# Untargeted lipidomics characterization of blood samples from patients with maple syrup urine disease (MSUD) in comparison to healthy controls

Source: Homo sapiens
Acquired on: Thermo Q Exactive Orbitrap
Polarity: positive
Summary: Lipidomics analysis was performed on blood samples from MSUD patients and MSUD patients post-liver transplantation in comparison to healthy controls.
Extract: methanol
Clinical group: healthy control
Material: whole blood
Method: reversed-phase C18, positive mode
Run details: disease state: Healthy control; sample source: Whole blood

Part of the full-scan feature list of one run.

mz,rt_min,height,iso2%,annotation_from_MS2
879.7375,3.58,7.3e5,-,
984.8911,3.58,6.3e5,-,
218.6935,3.58,3.6e5,-,
549.4881,3.58,3.0e5,-,
369.3515,3.60,2.2e7,4,C27H45+
862.7850,3.60,6.5e6,-,
889.8026,3.60,3.7e6,-,
836.7685,3.60,2.7e6,-,
970.8773,3.60,8.6e5,-,
810.7531,3.60,8.5e5,-,
941.8278,3.60,7.3e5,-,
921.7255,3.60,4.0e5,-,
877.8038,3.62,1.0e8,10,
902.8146,3.62,7.3e7,-,
850.7837,3.62,3.9e7,-,
926.8140,3.62,8.2e6,-,C57H109NNaO6+
852.7929,3.62,6.9e6,-,
946.8771,3.62,3.0e6,29,
577.5190,3.62,2.2e6,-,
960.8923,3.62,2.1e6,-,
225.2091,3.62,2.0e6,31,
917.8295,3.62,1.9e6,-,
603.5350,3.62,1.5e6,-,
501.4082,3.62,1.3e6,-,
952.8303,3.62,1.2e6,-,
972.8937,3.62,1.1e6,30,
239.2248,3.62,1.1e6,32,
825.7708,3.62,1.1e6,-,
515.4248,3.62,1.1e6,-,
492.4049,3.62,1.1e6,6,C30H54NO4+
211.1935,3.62,9.7e5,29,
920.8607,3.62,9.3e5,-,
529.4398,3.62,8.0e5,-,
169.1701,3.62,7.6e5,-,C10H21N2+
183.1858,3.62,7.5e5,-,C11H23N2+
986.9098,3.62,7.0e5,-,
487.3927,3.62,6.4e5,-,
838.7819,3.62,6.4e5,-,
693.6344,3.62,6.1e5,-,
881.7563,3.62,5.5e5,-,
935.8806,3.62,4.9e5,-,
898.7332,3.62,4.8e5,-,
923.7443,3.62,4.5e5,-,
420.3194,3.62,3.5e5,-,
551.5030,3.62,3.3e5,-,
252.2280,3.62,3.3e5,-,
209.0810,3.62,3.0e5,-,
167.1545,3.62,2.8e5,-,
890.8148,3.65,5.2e6,15,
865.8036,3.65,1.5e6,-,
1318.2180,3.65,9.3e5,-,
155.1544,3.65,4.4e5,-,
904.8283,3.67,2.6e7,21,TG 54:2; C57H106O6 [M+NH4]+
930.8456,3.67,3.3e6,-,
338.3419,3.73,3.8e5,-,C22H44NO+
961.8989,3.73,3.7e5,-,
419.3158,3.75,1.3e6,-,C26H43O4+
256.2637,3.75,9.3e5,-,
284.2950,3.75,5.9e5,-,
161.0447,4.76,5.4e5,-,C6H9O5+
323.0977,4.76,3.2e5,-,
157.1702,4.76,2.9e5,-,
263.1707,4.78,4.7e5,14,
203.1131,4.78,4.5e5,-,
244.1398,4.78,4.3e5,-,
199.0015,4.78,4.2e5,-,
184.0822,4.78,3.8e5,-,
132.1385,4.78,3.5e5,-,
345.0797,4.80,7.7e5,-,
277.1761,4.85,2.5e6,-,C12H25N2O5+
